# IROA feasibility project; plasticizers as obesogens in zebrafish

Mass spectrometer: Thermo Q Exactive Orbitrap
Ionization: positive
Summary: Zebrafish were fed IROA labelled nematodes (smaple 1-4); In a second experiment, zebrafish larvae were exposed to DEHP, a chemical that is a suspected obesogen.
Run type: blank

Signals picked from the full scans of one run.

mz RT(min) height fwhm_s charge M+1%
140.996 0.07 5.2e5 1 - -
152.994 0.07 4.5e5 1 - -
158.972 0.07 4.4e5 1 - -
142.977 0.07 4.3e5 1 - -
300.920 0.07 4.0e5 1 - -
137.987 0.07 3.8e5 1 - -
92.522 0.07 3.7e5 1 - -
102.509 0.07 3.4e5 1 - -
145.954 0.07 3.2e5 1 - -
130.533 0.07 3.0e5 1 - -
114.964 0.07 3.0e5 1 - -
147.976 0.07 2.9e5 1 - -
185.982 0.07 2.9e5 1 - -
234.956 0.07 2.7e5 1 - -
127.961 0.07 2.7e5 1 - -
96.961 0.07 2.7e5 1 - -
74.060 0.07 2.6e5 1 - -
86.506 0.07 2.6e5 1 - -
78.501 0.07 2.6e5 1 - -
193.929 0.07 2.4e5 1 - -
143.039 0.07 2.4e5 8 - -
259.893 0.07 2.3e5 1 - -
145.972 0.07 2.3e5 1 - -
188.978 0.07 2.2e5 1 - -
119.025 0.07 2.2e5 1 - -
104.512 0.07 2.2e5 1 - -
157.973 0.07 2.2e5 1 - -
142.991 0.07 2.1e5 1 - -
79.996 0.07 2.0e5 1 - -
91.006 0.07 1.9e5 1 - -
108.015 0.07 1.8e5 1 - -
196.016 0.07 1.7e5 1 - -
129.979 0.07 1.7e5 1 - -
72.081 0.07 1.7e5 1 - -
136.468 0.07 1.6e5 1 - -
91.024 0.07 1.6e5 1 - -
208.039 0.07 1.5e5 1 - -
138.980 0.07 1.4e5 1 - -
162.998 0.07 7.4e5 12 - -
82.537 0.07 4.1e5 13 - -
147.970 0.07 2.3e5 1 - -
149.988 0.07 1.6e5 1 - -
158.961 0.08 2.5e6 11 - -
171.992 0.08 2.0e6 3 - -
130.966 0.08 1.9e6 2 - -
199.987 0.08 5.5e5 5 - -
119.013 0.08 3.3e5 2 - -
130.522 0.08 2.9e5 2 - -
156.966 0.08 1.6e5 12 - -
195.994 0.08 1.4e5 5 - -
90.055 0.08 4.8e5 23 1 4
167.998 0.08 1.5e5 2 - -
148.976 0.09 6.9e5 25 - -
74.060 0.17 3.7e5 24 - -
176.972 0.18 4.0e5 29 - -
94.005 0.18 2.6e5 16 - -
119.081 0.23 1.7e5 24 1 7
186.956 0.25 1.8e5 33 - -
97.029 0.31 1.8e5 51 - -
162.007 0.35 1.8e5 69 - -
120.024 0.56 2.5e6 3 1 2
158.002 0.56 2.4e6 3 1 4
130.008 0.56 2.1e6 3 1 3
148.019 0.56 1.1e6 3 1 5
143.039 0.56 8.5e5 3 1 5
176.013 0.56 4.4e5 3 1 5
102.013 0.56 3.5e5 3 1 2
125.002 0.56 2.1e5 3 - -
106.992 0.57 2.4e5 3 - -
97.008 0.57 1.7e5 3 - -
128.019 0.59 4.4e5 6 - -
151.035 0.59 2.5e5 5 1 10
79.018 0.59 2.4e6 15 1 1
143.996 0.59 1.5e6 349 1 3
122.019 0.59 1.2e6 3 1 2
145.035 0.59 7.1e5 3 1 4
150.014 0.59 6.6e5 3 1 3
132.004 0.59 3.4e5 3 - -
149.952 0.59 1.8e5 3 - -
110.009 0.59 1.7e5 5 - -
127.989 0.60 1.9e5 3 - -
140.068 0.63 7.3e5 31 1 5
90.977 0.65 8.6e5 2 - -
82.026 0.65 6.4e5 3 1 2
226.951 0.65 2.5e5 2 1 4
152.947 0.65 1.5e5 3 - -
156.042 0.65 8.6e5 3 1 5
118.086 0.74 1.2e6 880 - -
82.537 0.86 1.5e5 7 - -
82.537 1.29 1.8e5 41 - -
129.052 1.44 2.6e5 3 1 5
88.076 1.89 1.4e5 38 - -
116.053 2.03 4.9e5 5 - -
89.034 2.22 1.7e5 356 - -
98.984 3.36 3.3e5 491 - -
141.978 3.78 1.4e5 333 - -
159.969 4.08 1.4e6 347 - -
88.076 4.26 1.4e5 10 - -
139.982 4.60 1.0e6 344 - -
102.970 4.89 5.2e5 214 - -
83.022 4.90 4.2e5 301 - -
120.981 4.93 1.7e5 203 - -
116.966 5.02 1.7e5 236 - -
84.960 5.15 7.7e5 255 - -
88.023 5.41 2.3e6 367 - -
83.022 5.79 2.4e5 2 - -
83.022 5.91 1.9e5 6 - -
83.022 6.00 1.5e5 4 - -
122.547 6.01 2.1e5 1 - -
90.055 6.05 4.9e5 57 - -
122.547 6.16 5.6e5 1 - -
162.998 6.19 6.2e5 129 - -
102.128 6.27 3.4e5 11 - -
131.081 6.34 2.4e5 57 - -
122.547 6.43 2.9e5 1 - -
157.083 6.47 1.7e5 5 1 6
99.531 6.50 6.9e6 603 - -
83.060 6.50 1.4e6 1 - -
100.033 6.50 4.3e5 633 - -
185.626 6.50 2.0e5 5 - -
101.528 6.50 1.6e5 565 - -
123.080 6.51 1.4e5 10 - -
194.118 6.64 8.7e5 14 1 18
98.512 6.68 1.6e6 241 - -
122.547 6.74 4.9e5 1 - -
82.537 6.80 5.2e5 317 - -
88.076 6.80 1.6e5 44 - -
157.083 6.82 2.0e5 3 1 8
135.101 6.82 1.9e5 2 1 7
122.547 6.96 6.2e5 1 - -
99.513 7.00 3.2e5 235 - -
178.123 7.04 2.3e5 10 - -
114.091 7.08 3.7e5 3 1 7
239.148 7.08 1.4e5 3 1 12
145.035 7.18 3.4e5 182 - -
89.507 7.27 1.5e5 38 - -
100.510 7.31 1.4e5 172 - -
300.201 7.34 2.0e5 2 1 13
150.127 7.37 1.2e6 4 1 11
192.138 7.38 2.8e5 4 1 13
74.060 7.42 1.4e5 14 - -
113.096 7.45 1.9e5 2 1 7
100.029 7.48 1.5e5 305 - -
344.226 7.54 2.7e5 2 1 15
194.175 7.59 1.6e5 10 1 10
171.099 7.59 1.2e6 10 1 8
149.117 7.59 8.1e5 9 1 8
89.507 7.70 1.7e5 30 - -
388.252 7.71 2.3e5 2 1 17
111.117 7.75 1.8e6 2 1 8
129.127 7.75 1.4e5 2 1 8
89.507 7.80 1.6e5 2 - -
89.507 7.83 1.6e5 4 - -
158.096 7.86 2.8e5 4 1 13
130.159 7.87 5.7e5 3 1 8
432.280 7.87 1.4e5 2 1 24
171.992 7.88 5.3e5 272 - -
199.987 7.88 3.3e5 254 - -
89.507 7.89 1.7e5 3 - -
114.073 7.92 1.7e5 84 - -
90.526 7.93 1.3e7 339 - -
81.521 7.93 2.2e6 75 - -
91.027 7.93 8.8e5 329 - -
89.507 7.95 1.7e5 8 - -
216.138 7.97 5.0e5 2 1 14
155.118 8.03 2.0e5 2 1 9
89.507 8.10 1.7e5 3 - -
149.023 8.15 1.6e5 19 - -
82.022 8.15 1.5e5 11 - -
89.507 8.18 1.6e5 9 - -
82.022 8.21 1.3e5 2 - -
81.521 8.23 2.3e6 5 - -
89.507 8.34 1.8e5 7 - -
81.521 8.36 2.3e6 8 - -
137.132 8.37 1.3e5 4 - -
81.521 8.38 2.2e6 3 - -
82.022 8.38 1.5e5 6 - -
70.012 8.38 7.9e5 72 - -
89.507 8.39 1.6e5 3 - -
209.114 8.39 1.8e5 4 1 10
273.167 8.44 1.6e5 5 1 12
89.507 8.44 1.5e5 2 - -
109.101 8.47 1.8e5 2 1 11
91.024 8.47 1.7e5 289 - -
81.521 8.49 2.3e6 5 - -
82.022 8.49 1.4e5 7 - -
81.521 8.55 2.4e6 3 - -
157.085 8.58 2.2e5 4 1 10
89.507 8.58 1.8e5 16 - -
148.052 8.58 1.7e5 4 - -
82.022 8.59 1.4e5 2 - -
81.521 8.62 2.4e6 6 - -
167.055 8.67 2.5e5 5 - -
149.045 8.67 3.5e5 5 - -
190.071 8.67 2.1e5 5 - -
81.521 8.69 2.3e6 5 - -
82.022 8.71 1.6e5 9 - -
167.083 8.72 1.4e6 2 1 6
189.065 8.72 2.1e5 2 - -
363.237 8.73 1.9e5 3 1 20
89.507 8.74 1.6e5 1 - -
82.022 8.78 1.6e5 3 - -
208.190 8.79 4.0e5 4 1 11
194.175 8.79 1.4e5 4 1 12
163.132 8.79 6.9e6 4 1 9
185.115 8.79 6.4e6 4 1 8
180.159 8.79 8.3e5 4 1 8
107.070 8.79 7.7e5 4 1 5
89.060 8.79 2.4e5 4 1 6
130.562 8.79 2.4e5 3 - -
79.018 8.80 6.4e5 25 - -
142.070 8.80 1.8e5 4 - -
89.507 8.82 1.8e5 8 - -
82.022 8.85 1.5e5 8 - -
81.521 8.85 2.5e6 7 - -
92.522 8.86 3.6e5 324 - -
70.012 8.89 7.6e5 6 - -
81.521 8.90 2.5e6 3 - -
89.507 8.93 1.9e5 4 - -
81.521 8.93 2.5e6 2 - -
239.088 8.94 3.2e5 3 1 12
217.107 8.94 1.4e5 4 1 12
82.022 8.94 1.6e5 3 - -
81.521 8.96 2.4e6 2 - -
253.177 8.96 1.8e5 2 1 13
89.507 8.96 1.7e5 2 - -
309.226 8.97 1.5e5 4 1 16
82.022 8.98 1.5e5 1 - -
82.022 9.00 1.7e5 1 - -
81.521 9.02 2.4e6 4 - -
82.022 9.02 1.6e5 2 - -
89.507 9.03 1.5e5 1 - -
207.158 9.05 2.6e5 3 1 12
89.507 9.05 1.5e5 1 - -
229.141 9.05 1.4e5 3 - -
81.521 9.05 2.4e6 4 - -
153.054 9.05 1.4e5 11 1 13
70.013 9.06 7.6e5 68 - -
82.022 9.06 1.6e5 4 - -
97.991 9.06 1.4e5 272 - -
81.521 9.15 2.6e6 4 - -
79.018 9.16 4.8e5 12 - -
81.521 9.18 2.6e6 3 - -
167.012 9.18 1.7e6 345 - -
89.507 9.18 1.8e5 5 - -
82.022 9.18 1.7e5 5 - -
177.127 9.19 1.6e5 3 - -
82.022 9.21 1.6e5 3 - -
155.059 9.24 4.9e5 3 2 13
143.551 9.24 1.7e5 2 - -
171.101 9.24 5.4e5 3 1 10
189.112 9.24 4.0e5 2 1 10
125.096 9.24 1.6e5 3 1 11
81.521 9.26 2.4e6 1 - -
82.022 9.27 1.6e5 5 - -
89.507 9.30 1.7e5 8 - -
81.521 9.34 2.6e6 4 - -
82.022 9.34 1.9e5 3 - -
183.077 9.35 2.5e5 3 1 8
191.127 9.37 3.5e6 3 1 11
213.109 9.37 3.1e6 3 1 9
101.060 9.37 1.3e6 3 - -
208.154 9.37 7.6e5 3 1 11
131.106 9.37 5.3e5 4 1 9
236.185 9.37 3.6e5 3 1 12
73.065 9.37 2.2e5 3 1 5
79.018 9.40 4.8e5 32 - -
89.507 9.40 1.8e5 12 - -
110.020 9.41 1.5e6 349 - -
82.022 9.41 1.6e5 3 - -
251.162 9.42 1.6e5 2 1 16
81.521 9.45 2.8e6 6 - -
82.022 9.45 1.8e5 9 - -
88.023 9.51 2.3e5 15 - -
81.521 9.58 2.9e6 13 - -
110.522 9.59 1.4e5 304 - -
89.507 9.60 1.7e5 3 - -
218.211 9.61 8.5e5 2 1 15
89.507 9.64 1.7e5 6 - -
82.022 9.67 1.9e5 11 - -
233.174 9.72 1.8e5 4 1 14
255.156 9.72 1.4e5 4 1 13
81.521 9.73 2.8e6 8 - -
102.532 9.74 2.1e5 273 - -
208.039 9.76 1.5e5 313 - -
88.023 9.77 1.9e5 4 - -
89.507 9.77 1.6e5 6 - -
233.078 9.78 3.2e5 3 1 14
82.022 9.79 1.8e5 3 - -
82.022 9.83 1.7e5 1 - -
88.023 9.83 2.1e5 14 - -
89.507 9.90 1.6e5 2 - -
263.160 9.96 1.7e5 4 1 18
223.169 9.97 2.3e5 4 1 15
89.507 10.00 1.7e5 6 - -
112.018 10.01 3.0e5 386 - -
82.022 10.01 1.8e5 2 - -
82.022 10.03 1.9e5 12 - -
89.507 10.03 1.7e5 3 - -
111.020 10.04 7.2e5 423 - -
79.018 10.05 4.1e5 29 - -
169.122 10.05 1.4e5 24 1 14
191.104 10.05 2.3e5 24 - -
81.521 10.06 2.8e6 131 - -
263.160 10.07 1.6e5 3 - -
223.169 10.08 1.4e5 3 1 14
94.045 10.09 7.0e5 312 - -
377.185 10.11 1.9e5 3 1 26
88.023 10.14 1.8e5 13 - -
104.030 10.15 4.5e5 261 1 4
102.034 10.15 1.7e7 278 - -
102.535 10.15 1.5e6 279 - -
185.023 10.17 1.9e5 298 - -
89.507 10.17 1.6e5 7 - -
213.146 10.19 2.6e5 3 1 11
191.164 10.19 1.9e5 2 1 11
89.507 10.21 1.7e5 2 - -
89.507 10.22 1.5e5 1 - -
88.023 10.25 1.8e5 5 - -
89.507 10.25 1.5e5 3 - -
82.022 10.26 1.9e5 7 - -
122.547 10.32 1.9e6 185 1 1
123.049 10.32 1.9e5 142 - -
89.507 10.32 1.7e5 6 - -
88.023 10.34 1.8e5 6 - -
82.022 10.35 1.6e5 1 - -
79.018 10.37 3.6e5 12 - -
139.018 10.38 1.5e5 246 - -
82.022 10.40 1.9e5 3 - -
291.216 10.41 1.4e5 4 1 20
89.507 10.43 1.4e5 5 - -
82.022 10.45 1.8e5 2 - -
88.023 10.45 1.7e5 8 - -
405.283 10.48 1.9e5 2 1 26
427.264 10.49 4.4e5 2 1 21
89.507 10.49 1.6e5 1 - -
155.106 10.51 2.0e5 4 1 12
70.013 10.52 6.1e5 11 - -
89.507 10.54 1.5e5 3 - -
82.022 10.56 1.9e5 6 - -
244.190 10.59 3.4e5 2 1 14
226.180 10.59 1.4e5 2 1 15
88.023 10.60 1.5e5 3 - -
89.507 10.60 1.5e5 2 - -
427.264 10.61 7.3e5 2 1 23
82.022 10.61 1.7e5 5 - -
387.274 10.61 1.5e5 2 1 25
227.164 10.64 6.3e5 2 1 15
89.507 10.66 1.4e5 2 - -
82.022 10.70 1.6e5 2 - -
79.018 10.71 3.4e5 20 - -
82.022 10.73 1.7e5 3 - -
82.022 10.77 1.6e5 5 - -
88.023 10.79 1.6e5 17 - -
88.076 10.79 2.4e5 529 - -
70.013 10.82 5.5e5 2 - -
89.507 10.83 1.4e5 6 - -
82.022 10.87 1.6e5 2 - -
70.013 10.87 5.5e5 6 - -
82.022 10.89 1.6e5 5 - -
79.018 10.91 3.6e5 6 - -
89.507 10.93 1.4e5 5 - -
261.109 10.94 1.5e5 3 1 14
82.022 10.96 1.4e5 3 - -
246.242 10.96 2.6e6 2 1 16
268.225 10.96 3.2e5 2 1 16
331.248 10.97 1.2e6 2 1 20
140.068 10.97 8.4e5 687 - -
295.227 10.97 7.7e5 2 1 18
205.614 10.97 3.2e5 2 2 26
353.228 10.97 2.9e5 2 1 19
313.236 10.97 2.5e5 2 1 19
226.126 10.97 2.1e5 2 2 26
88.023 10.97 1.6e5 3 - -
202.216 11.00 3.2e5 2 1 16
70.013 11.01 5.2e5 49 - -
89.507 11.02 1.5e5 19 - -
74.060 11.05 4.2e5 241 1 5
261.109 11.06 2.8e5 3 1 13
331.248 11.09 1.7e6 2 1 20
205.614 11.09 3.6e5 2 2 22
313.236 11.09 3.5e5 2 1 21
353.228 11.09 3.4e5 2 1 20
295.227 11.09 2.6e5 2 1 20
226.126 11.09 1.9e5 2 2 28
82.022 11.09 1.4e5 4 - -
427.264 11.10 5.6e5 4 1 22
405.283 11.10 2.0e5 4 1 26
195.174 11.11 2.7e5 2 1 14
235.166 11.11 2.7e5 2 1 13
177.164 11.11 1.5e5 2 1 18
79.018 11.14 2.6e5 3 - -
163.111 11.15 1.7e5 3 1 13
82.022 11.16 1.5e5 3 - -
223.063 11.17 3.8e5 3 - -
181.041 11.17 2.0e5 3 2 26
79.018 11.19 2.9e5 4 - -
172.169 11.19 3.2e5 2 1 11
82.022 11.22 1.5e5 3 - -
237.145 11.28 3.4e5 3 1 13
